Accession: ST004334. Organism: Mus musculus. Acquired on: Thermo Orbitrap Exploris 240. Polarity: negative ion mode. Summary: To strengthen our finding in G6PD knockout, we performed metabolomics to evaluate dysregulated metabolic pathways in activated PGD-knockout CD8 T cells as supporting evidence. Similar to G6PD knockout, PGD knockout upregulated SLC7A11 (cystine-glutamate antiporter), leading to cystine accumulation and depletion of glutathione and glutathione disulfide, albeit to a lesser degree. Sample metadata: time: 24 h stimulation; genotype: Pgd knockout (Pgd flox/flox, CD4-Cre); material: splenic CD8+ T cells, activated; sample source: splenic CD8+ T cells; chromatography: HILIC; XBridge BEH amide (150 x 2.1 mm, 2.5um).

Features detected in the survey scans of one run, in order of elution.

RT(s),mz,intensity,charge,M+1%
535,196.023,7.6e4,-,-
535,362.119,6.7e4,1,28
535,227.931,5.2e4,-,-
535,748.109,4.1e4,1,25
535,323.110,3.9e4,-,-
535,559.127,3.7e4,1,39
536,446.057,1.4e5,-,-
538,150.017,3.0e5,-,-
538,293.099,7.0e4,1,31
538,244.066,5.4e4,-,-
538,372.103,4.1e4,-,-
539,302.001,1.7e5,-,-
539,128.044,3.8e4,-,-
540,76.970,7.2e4,-,-
540,344.046,6.0e4,-,-
540,510.148,3.3e4,-,-
541,243.062,5.1e5,-,-
541,301.042,2.8e5,1,11
542,260.023,8.1e4,-,-
542,317.016,4.9e4,-,-
543,185.155,4.6e4,-,-
543,158.046,4.6e4,-,-
544,452.066,8.8e4,-,-
546,112.986,3.9e5,-,-
546,187.991,5.3e4,-,-
547,132.868,7.2e5,-,-
547,134.865,7.2e5,-,-
547,165.991,3.4e4,-,-
549,212.018,5.8e4,-,-
550,323.024,1.1e5,1,16
551,102.020,4.7e5,1,2
551,105.019,7.9e4,-,-
553,232.020,2.1e5,-,-
553,271.956,3.4e4,-,-
555,227.691,6.1e4,-,-
555,207.976,4.2e4,-,-
555,168.836,3.7e4,-,-
556,170.833,6.8e4,-,-
557,190.010,1.2e5,-,-
558,265.075,2.1e5,-,-
